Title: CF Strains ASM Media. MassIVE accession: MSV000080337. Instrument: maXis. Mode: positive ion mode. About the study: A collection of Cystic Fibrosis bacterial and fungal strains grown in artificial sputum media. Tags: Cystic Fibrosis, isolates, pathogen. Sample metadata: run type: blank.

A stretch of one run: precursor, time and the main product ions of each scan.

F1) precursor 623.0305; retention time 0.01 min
66.897	13
168.011	17
288.929	11
289.945	14
291.901	13
306.942	13
329.963	29
332.858	15
351.957	24
354.942	13
373.964	12
391.933	16
393.965	27
394.979	13
416.965	14
441.965	13
455.983	23
475.993	21
477.985	79
540.004	100
558.017	57
623.033	56

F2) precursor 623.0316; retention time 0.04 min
125.995	14
146.000	14
167.913	14
245.937	11
287.956	20
289.329	15
291.937	36
331.956	13
373.960	14
391.976	15
413.968	14
414.979	12
415.974	15
455.949	16
455.989	25
475.997	25
476.989	16
477.983	53
510.922	14
540.009	100
541.025	22
623.032	69

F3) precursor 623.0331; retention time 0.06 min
123.998	19
224.978	12
274.932	12
287.951	13
289.944	11
329.949	14
331.960	24
391.968	16
401.029	17
413.976	37
415.967	24
455.989	25
457.981	30
475.998	36
477.989	42
478.986	12
540.007	85
541.009	13
558.017	21
623.031	100

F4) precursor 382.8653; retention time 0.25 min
114.059	7
142.949	8
164.930	100
166.929	10
180.903	13
182.903	5
196.880	28
198.877	11
202.890	13
203.053	39
212.858	6
214.847	10
220.894	7
221.016	5
230.023	6
244.901	5
266.874	35
270.878	12
284.888	26
300.882	6
320.809	28
338.807	15

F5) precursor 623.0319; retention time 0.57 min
143.988	14
147.012	11
180.900	14
229.920	12
269.939	23
328.010	11
333.938	10
351.959	14
371.962	13
393.963	12
413.976	19
415.970	11
455.984	27
475.988	12
477.493	12
477.987	31
494.007	12
540.007	66
541.015	22
558.021	28
559.020	22
623.033	100

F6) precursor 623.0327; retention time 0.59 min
269.940	12
290.024	15
331.959	17
336.942	16
373.959	12
378.961	14
388.814	13
393.975	16
399.998	14
413.972	24
415.969	15
432.047	16
455.981	13
457.982	20
475.993	19
477.050	13
477.988	32
519.994	15
540.006	73
541.020	30
558.018	28
623.031	100

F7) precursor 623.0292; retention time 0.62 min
123.999	16
162.966	15
210.993	15
274.930	12
291.933	37
330.939	14
373.963	16
411.977	21
413.972	23
415.968	15
455.987	57
457.974	14
475.997	27
477.988	36
478.992	15
498.992	15
540.005	66
540.071	14
541.001	17
558.020	22
559.025	24
623.036	100

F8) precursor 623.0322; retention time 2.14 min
121.981	16
207.008	16
258.871	16
288.985	18
289.982	18
291.944	18
312.986	18
316.994	16
331.959	16
351.960	18
376.890	17
393.968	22
398.818	16
413.978	22
431.997	17
455.988	20
475.986	17
476.021	17
477.989	46
540.007	98
558.020	51
623.030	100

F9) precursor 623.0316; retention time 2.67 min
129.103	28
182.964	24
204.090	25
291.946	53
345.153	26
346.813	24
349.364	26
393.679	28
393.972	66
418.911	24
455.990	32
457.984	34
472.256	24
475.995	29
477.928	25
477.995	51
479.972	26
540.005	97
541.021	26
558.023	39
596.243	27
623.034	100

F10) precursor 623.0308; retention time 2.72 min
125.996	19
168.003	18
325.125	17
329.955	17
333.955	24
352.942	18
372.012	21
413.990	26
415.995	25
421.159	19
434.965	18
455.994	26
475.990	53
477.992	62
502.159	19
525.243	19
529.264	19
540.004	79
540.994	22
558.014	61
600.536	18
623.028	100

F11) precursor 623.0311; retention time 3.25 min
105.987	24
115.037	21
125.995	21
144.005	27
178.919	26
214.988	20
226.081	22
245.135	24
246.116	21
298.211	42
301.064	21
331.951	39
336.134	25
346.968	21
414.989	23
457.742	27
462.761	21
475.993	33
477.991	50
540.005	100
558.026	29
623.030	86

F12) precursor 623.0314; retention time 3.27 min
84.085	21
180.906	19
277.107	19
289.939	19
331.960	20
351.957	33
353.953	22
356.945	23
373.817	19
414.844	23
416.952	20
417.955	19
450.959	21
455.991	22
475.999	31
477.990	24
540.007	87
542.248	19
558.021	28
602.003	19
621.373	28
623.030	100

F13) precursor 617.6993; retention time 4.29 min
133.086	98
156.080	25
157.083	23
177.112	100
199.128	24
206.108	25
221.136	31
227.170	24
232.135	24
251.137	26
340.174	23
349.171	23
371.231	41
415.247	24
459.270	31
460.285	25
481.266	25
497.231	23
525.282	50
569.320	35
579.213	23
613.332	27

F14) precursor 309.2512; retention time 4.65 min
97.990	11
102.092	8
144.139	5
149.014	7
155.016	7
158.826	11
161.096	5
166.122	100
167.125	27
169.043	8
182.863	13
218.102	9
237.119	7
264.109	5
289.285	5

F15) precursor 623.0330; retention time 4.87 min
111.074	18
131.000	16
151.008	28
204.977	24
243.017	16
248.977	18
331.953	25
333.944	17
373.974	18
395.970	24
399.967	17
401.806	19
415.978	24
442.196	17
455.990	18
475.992	28
477.989	67
540.006	100
558.014	26
597.496	17
621.354	17
623.036	64

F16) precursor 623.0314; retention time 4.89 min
129.082	19
174.990	18
205.153	16
231.115	18
232.920	17
244.115	18
269.941	20
284.951	21
290.928	18
309.007	18
393.971	64
413.973	18
415.972	46
455.988	37
457.976	17
474.002	18
477.983	32
540.006	100
540.112	21
541.017	16
558.023	23
623.032	86

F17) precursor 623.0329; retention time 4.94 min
162.056	18
184.042	21
188.958	18
191.128	20
229.920	22
229.995	20
248.849	19
331.956	19
354.933	17
393.974	17
398.838	17
413.994	21
420.910	22
448.880	22
457.987	21
477.999	32
540.006	78
542.003	20
558.015	23
559.033	17
597.097	18
623.030	100

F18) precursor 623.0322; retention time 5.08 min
86.047	29
98.099	24
179.846	33
201.009	29
279.132	25
349.968	34
366.725	31
371.974	28
374.025	28
391.969	25
393.969	29
413.983	38
444.905	28
455.988	43
475.995	54
477.993	44
540.010	70
558.015	48
559.073	28
595.321	32
603.000	25
623.029	100

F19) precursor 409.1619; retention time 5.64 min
109.103	10
120.082	10
172.957	11
182.946	10
194.152	9
196.015	10
201.076	8
204.931	8
211.020	11
215.123	12
215.198	13
219.088	13
233.229	8
271.231	10
277.769	9
284.887	14
290.108	8
291.114	12
368.990	8
384.363	11
391.092	13
409.161	100

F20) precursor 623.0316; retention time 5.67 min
86.098	15
105.082	17
131.080	14
170.053	14
289.935	17
291.959	15
312.951	15
347.966	15
349.970	17
394.973	17
415.972	33
436.995	17
455.994	25
477.132	15
494.000	26
540.003	41
541.008	16
558.008	16
621.220	17
621.412	31
621.522	14
623.033	100

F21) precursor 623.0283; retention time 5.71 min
185.980	27
243.085	23
243.820	27
246.912	21
331.960	32
351.952	23
413.978	23
420.192	28
438.949	23
455.994	23
475.987	29
476.043	27
477.990	44
490.996	25
496.001	32
530.174	24
540.001	68
558.027	29
566.116	24
570.989	22
619.407	24
623.030	100

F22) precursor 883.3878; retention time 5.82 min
137.056	10
143.033	12
188.963	10
252.740	13
283.024	13
297.131	10
298.137	11
339.254	11
344.189	10
375.024	9
433.238	9
453.188	100
454.190	43
454.224	13
455.185	10
456.191	10
533.098	10
647.796	10
676.015	10
693.078	9
792.860	9
876.738	15

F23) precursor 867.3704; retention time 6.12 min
119.082	4
140.895	4
159.142	6
215.047	5
232.865	4
264.979	5
299.112	5
313.306	4
340.988	3
415.212	4
437.190	22
449.343	3
450.022	4
453.166	100
454.170	37
455.175	6
456.185	4
489.130	5
676.480	4
682.855	4
732.938	5
779.034	4

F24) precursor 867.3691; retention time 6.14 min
114.086	6
146.066	8
222.085	6
283.988	5
424.736	6
437.119	6
437.191	16
437.248	6
438.196	7
445.446	6
450.288	5
453.167	100
454.169	36
454.235	8
455.179	13
456.174	5
456.849	6
479.227	7
549.381	7
740.956	6
741.438	5
774.021	7

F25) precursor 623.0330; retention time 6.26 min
157.060	24
176.065	26
267.935	25
271.959	33
309.952	47
327.902	40
335.024	26
343.216	28
362.111	29
395.946	24
396.971	30
408.829	26
433.979	26
437.207	32
455.983	26
476.006	27
478.000	30
478.197	29
494.011	26
540.007	100
558.008	52
623.035	82

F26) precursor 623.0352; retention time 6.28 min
98.977	30
135.002	22
137.064	30
142.943	24
162.946	24
188.961	23
289.960	21
293.105	22
333.949	25
351.970	23
394.140	25
411.981	23
415.107	29
473.194	22
475.993	48
477.989	49
539.631	22
539.775	25
540.000	100
558.009	33
602.042	26
623.035	93

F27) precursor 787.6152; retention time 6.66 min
84.085	10
151.094	10
175.037	9
184.072	100
185.168	7
218.045	9
233.174	12
339.294	7
371.171	14
428.406	7
462.984	8
485.076	9
489.007	10
538.140	8
568.910	7
570.339	10
591.645	9
607.865	8
634.964	9
718.329	10
724.903	9
769.172	8

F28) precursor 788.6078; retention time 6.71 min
104.122	16
140.070	15
151.008	11
172.115	14
183.851	12
184.073	100
227.176	13
231.052	12
349.249	14
351.776	13
372.151	13
382.818	13
397.153	14
401.144	11
515.083	11
549.111	14
576.823	12
609.519	12
645.568	11
648.136	12
731.356	12
786.236	12

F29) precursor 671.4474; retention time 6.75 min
84.081	12
111.129	14
165.010	10
169.062	10
237.122	12
287.692	11
293.149	10
304.825	9
340.251	9
347.217	100
347.271	10
348.224	24
348.261	10
349.212	10
369.199	13
370.213	10
411.982	9
429.687	10
553.255	9
576.269	10
628.066	12
656.385	8

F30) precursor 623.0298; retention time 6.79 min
89.058	23
149.014	21
268.987	29
273.899	19
311.939	20
326.772	19
334.947	18
338.687	20
351.960	18
393.971	24
415.967	28
419.382	20
455.990	37
475.995	56
476.998	19
478.000	41
493.179	19
540.006	100
541.006	18
558.015	19
602.059	20
623.029	90

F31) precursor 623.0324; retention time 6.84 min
99.090	26
183.956	30
185.087	27
250.914	27
291.932	29
309.951	31
329.976	27
331.958	39
351.008	27
373.959	36
402.658	41
411.990	32
413.980	48
455.990	38
476.002	76
477.992	53
538.025	26
540.006	92
558.001	39
559.028	35
620.378	28
623.034	100

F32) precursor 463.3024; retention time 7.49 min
48.073	10
95.046	9
101.064	11
111.041	13
112.051	9
131.005	9
137.054	9
142.060	10
160.061	13
171.063	12
178.925	11
186.092	9
215.085	12
217.077	9
218.074	9
244.149	10
315.191	9
326.169	9
337.152	11
372.116	13
410.192	12
463.302	100

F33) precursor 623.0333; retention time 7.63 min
116.042	23
156.035	25
227.974	23
247.925	24
254.827	23
275.108	28
291.943	24
314.694	25
319.189	23
351.963	41
352.115	25
354.960	22
415.979	30
437.066	22
455.984	69
477.994	37
501.175	29
540.002	100
620.319	22
620.458	27
621.424	23
623.028	60

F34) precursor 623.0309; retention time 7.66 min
103.008	25
148.077	29
186.966	38
195.126	23
206.891	31
228.966	23
259.907	24
269.927	24
289.945	40
321.241	27
393.970	50
413.980	24
477.988	40
479.008	26
516.546	24
520.171	23
540.005	83
584.704	23
585.035	24
619.417	24
620.081	35
623.032	100

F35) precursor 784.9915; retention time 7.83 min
137.061	8
184.074	100
185.082	7
283.173	8
302.843	7
309.279	25
312.297	8
341.161	7
442.351	8
501.309	8
502.061	10
540.916	10
602.506	7
610.342	7
612.570	8
628.669	9
646.583	10
663.463	8
700.936	8
722.578	8
723.493	8
724.486	8

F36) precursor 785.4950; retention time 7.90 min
91.082	7
133.088	6
166.089	7
177.121	6
184.074	100
185.078	12
219.129	7
250.149	8
265.257	9
309.278	23
309.336	6
310.281	11
313.278	6
332.177	5
375.201	5
385.334	6
543.661	5
604.533	6
619.645	5
725.551	5
782.596	5
783.567	6

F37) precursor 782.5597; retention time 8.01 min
86.098	10
146.981	11
149.136	11
184.073	100
254.827	12
339.295	15
342.377	9
351.291	10
380.209	11
508.428	9
511.197	8
569.238	10
582.845	9
600.501	17
642.627	8
689.640	12
723.490	9
723.547	10
724.492	9
745.292	11
749.128	9
779.495	10

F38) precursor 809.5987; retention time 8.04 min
86.098	13
106.142	12
120.964	12
136.945	13
184.074	100
184.115	10
185.075	12
200.865	12
235.210	11
313.275	10
323.153	10
337.266	11
361.223	12
366.139	9
397.011	9
465.700	9
626.585	9
627.528	9
634.885	12
693.451	10
750.511	15
752.510	10

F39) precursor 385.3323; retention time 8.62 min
107.072	11
151.150	7
172.128	9
184.128	10
207.117	10
220.214	15
221.259	9
236.043	10
273.028	9
289.360	7
297.292	7
324.320	29
325.330	14
328.175	8
332.953	8
336.153	8
341.199	12
367.331	9
382.063	6
383.117	10
383.218	7
383.277	100

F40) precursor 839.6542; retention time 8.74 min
86.097	14
146.978	11
161.129	11
164.016	12
184.077	100
199.131	12
204.086	18
207.995	11
216.934	15
244.100	14
291.230	13
341.304	12
361.200	11
599.489	12
653.604	10
656.620	19
776.612	11
780.590	11
781.593	14
783.566	13
835.562	10
839.653	14

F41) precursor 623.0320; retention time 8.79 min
268.935	25
290.007	22
292.932	32
341.194	23
344.968	30
351.959	45
353.946	23
357.327	24
391.965	28
393.973	28
415.978	24
457.985	25
477.990	51
497.440	24
511.359	27
540.005	88
540.993	22
574.377	33
578.343	22
602.021	23
621.252	30
623.037	100

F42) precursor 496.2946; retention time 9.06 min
89.870	9
96.923	9
103.004	12
109.101	12
116.054	9
181.064	9
185.022	7
198.153	8
203.191	15
213.952	10
238.913	9
241.155	10
271.025	12
273.016	8
284.257	10
335.155	8
354.196	8
431.279	7
443.807	12
493.552	7
494.565	43
496.294	100

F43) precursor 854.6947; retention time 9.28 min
184.074	100
184.104	10
185.078	22
204.088	12
206.896	10
238.127	12
239.236	12
264.268	9
305.980	18
368.353	9
446.332	10
537.381	10
555.151	11
658.649	13
725.519	13
792.585	10
796.626	9
850.660	10
851.536	11
851.663	23
852.672	15
852.802	10

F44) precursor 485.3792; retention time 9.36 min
109.101	10
134.963	11
135.118	10
136.880	8
140.077	9
145.124	9
162.910	12
174.909	8
183.024	16
184.887	7
188.047	9
202.095	7
227.257	9
240.279	10
267.301	10
309.868	9
327.182	9
395.151	10
482.275	9
482.497	7
482.547	11
485.381	100

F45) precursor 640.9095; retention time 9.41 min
88.054	63
89.062	57
117.090	46
160.031	47
171.102	43
181.211	41
200.123	100
203.124	50
204.130	48
229.146	49
287.180	50
287.682	41
319.199	48
320.216	42
331.251	40
337.098	41
341.200	44
359.217	43
390.279	46
465.752	47
565.068	50
589.781	54

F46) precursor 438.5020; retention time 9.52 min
95.086	15
100.076	11
171.001	16
174.993	14
184.955	12
186.179	14
186.217	12
206.154	9
211.133	10
214.246	10
242.290	8
243.287	10
279.292	7
282.149	12
282.303	9
283.259	12
318.780	10
399.280	7
401.236	10
402.276	12
436.243	9
438.504	100

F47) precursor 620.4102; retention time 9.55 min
107.936	42
111.121	40
131.093	54
134.089	42
144.084	41
157.130	48
177.113	45
183.124	56
183.212	43
201.113	49
293.109	42
311.293	42
331.186	48
362.240	42
413.982	46
438.738	48
463.245	43
568.641	43
577.525	42
588.454	42
618.593	42
620.406	100

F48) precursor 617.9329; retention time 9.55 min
117.102	40
124.082	67
133.087	98
167.095	99
175.135	75
177.112	100
188.107	50
193.201	61
201.110	58
210.120	56
215.158	46
219.931	38
242.280	42
358.146	44
373.191	41
388.270	52
391.190	56
449.217	54
573.363	40
596.991	39
615.449	38
615.580	55

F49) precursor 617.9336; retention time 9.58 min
87.045	58
89.058	65
101.072	100
134.096	62
166.084	63
188.104	69
200.125	59
210.123	57
221.141	72
232.153	53
267.129	68
286.318	51
309.186	53
310.316	53
335.217	57
341.345	63
345.116	53
400.989	52
543.012	73
615.445	88
615.572	85
616.359	53

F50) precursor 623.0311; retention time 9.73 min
157.122	27
222.885	19
227.122	18
263.160	15
271.225	15
336.328	17
350.279	16
354.379	16
381.287	16
418.243	16
451.795	15
452.196	18
539.996	15
547.087	17
566.089	16
585.021	15
604.665	19
619.358	17
620.370	38
621.369	16
621.415	29
623.030	100

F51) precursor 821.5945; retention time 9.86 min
86.099	7
97.103	6
156.189	6
164.009	12
177.114	6
184.074	100
185.075	10
223.153	8
266.162	6
328.201	7
352.291	8
443.247	8
515.030	6
579.343	6
619.612	6
629.019	6
634.579	6
678.608	7
767.584	8
777.466	7
817.689	6
821.595	95

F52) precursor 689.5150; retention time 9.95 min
87.042	8
90.063	6
127.076	5
137.129	6
156.090	8
165.164	7
175.151	6
190.903	6
191.112	7
252.229	6
286.830	6
307.117	8
342.355	6
359.204	6
379.293	8
402.731	7
447.235	6
549.491	8
550.491	6
686.435	6
687.736	6
689.514	100

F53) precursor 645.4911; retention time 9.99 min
87.049	7
104.106	5
191.905	7
203.097	6
239.147	6
255.155	5
262.255	9
264.273	7
265.268	5
279.159	5
279.279	6
295.189	6
327.194	5
371.193	6
475.285	5
572.702	6
591.380	5
600.635	6
601.478	5
638.090	5
641.026	5
645.494	100

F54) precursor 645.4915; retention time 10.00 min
115.076	3
120.984	3
125.096	4
149.133	5
173.107	3
179.116	4
213.081	4
232.908	4
242.296	5
264.273	4
265.271	3
286.302	3
365.064	3
435.986	3
443.242	3
473.696	3
585.396	3
623.412	3
640.195	3
641.917	3
643.357	3
645.490	100

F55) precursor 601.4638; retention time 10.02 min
133.088	5
134.110	6
137.098	5
175.108	6
184.893	4
207.097	6
219.132	6
303.231	4
330.387	5
351.273	6
356.260	5
381.306	5
395.203	5
398.846	5
431.234	5
431.267	5
527.907	6
535.787	5
592.913	5
599.354	5
599.409	6
601.465	100

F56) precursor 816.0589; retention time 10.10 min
104.110	12
117.093	10
184.074	100
184.893	10
185.076	16
186.126	12
215.146	16
218.918	10
233.172	10
242.921	10
244.168	12
345.230	10
349.249	16
389.274	11
545.382	10
563.420	12
598.794	10
627.509	10
633.578	10
634.589	10
812.614	15
813.689	10

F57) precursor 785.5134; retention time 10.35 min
87.047	28
87.994	16
95.094	16
117.092	23
171.105	15
175.130	13
184.076	100
200.123	33
203.128	31
203.154	14
261.170	16
293.204	14
316.704	15
417.248	13
446.954	15
563.435	14
663.643	13
689.652	16
782.561	30
783.041	14
783.528	15
785.516	41

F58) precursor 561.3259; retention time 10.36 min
109.104	13
117.093	21
256.261	13
259.206	13
271.137	15
281.292	26
282.279	84
284.300	14
299.313	38
307.112	16
309.327	28
310.311	100
327.333	29
363.172	29
364.174	16
419.234	19
500.837	13
515.314	18
559.381	31
559.520	42
559.613	13
561.324	34

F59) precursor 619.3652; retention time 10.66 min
147.917	41
157.120	37
277.146	29
282.279	34
317.284	29
353.968	34
395.974	29
475.975	37
477.994	55
490.301	31
506.355	31
527.359	29
540.018	64
563.457	39
573.366	50
574.377	34
578.381	41
581.392	35
599.616	33
615.570	30
616.590	42
619.368	100

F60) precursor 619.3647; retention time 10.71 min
158.020	22
185.155	25
188.030	25
191.065	26
206.893	33
252.263	32
265.047	25
285.138	25
310.315	22
311.318	29
312.104	30
415.953	24
451.292	23
531.241	29
540.003	30
559.510	24
573.370	50
574.343	32
578.155	23
615.568	27
617.442	25
619.366	100

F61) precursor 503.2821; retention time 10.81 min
125.098	12
135.003	14
163.108	13
184.896	11
206.891	10
275.062	14
319.299	10
331.146	11
341.190	10
353.082	12
375.321	9
400.243	16
406.197	9
418.996	9
433.309	9
443.338	9
445.370	15
457.280	26
458.289	10
476.521	11
501.337	12
503.284	100

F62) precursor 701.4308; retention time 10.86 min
87.045	14
115.080	13
146.098	10
151.153	14
155.147	14
219.027	10
284.813	13
286.012	11
324.294	10
331.215	10
389.270	12
394.231	10
457.275	11
530.403	11
587.663	12
589.288	13
659.026	11
663.443	11
697.676	11
698.669	12
699.631	12
701.425	100

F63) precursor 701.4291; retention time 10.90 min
83.089	17
106.998	11
149.133	13
157.105	11
163.154	15
216.922	11
233.169	12
241.155	11
256.821	13
349.260	11
380.352	11
503.215	11
508.988	12
527.222	12
530.399	13
605.562	18
632.982	12
642.411	11
657.435	14
698.437	15
699.399	15
701.431	100
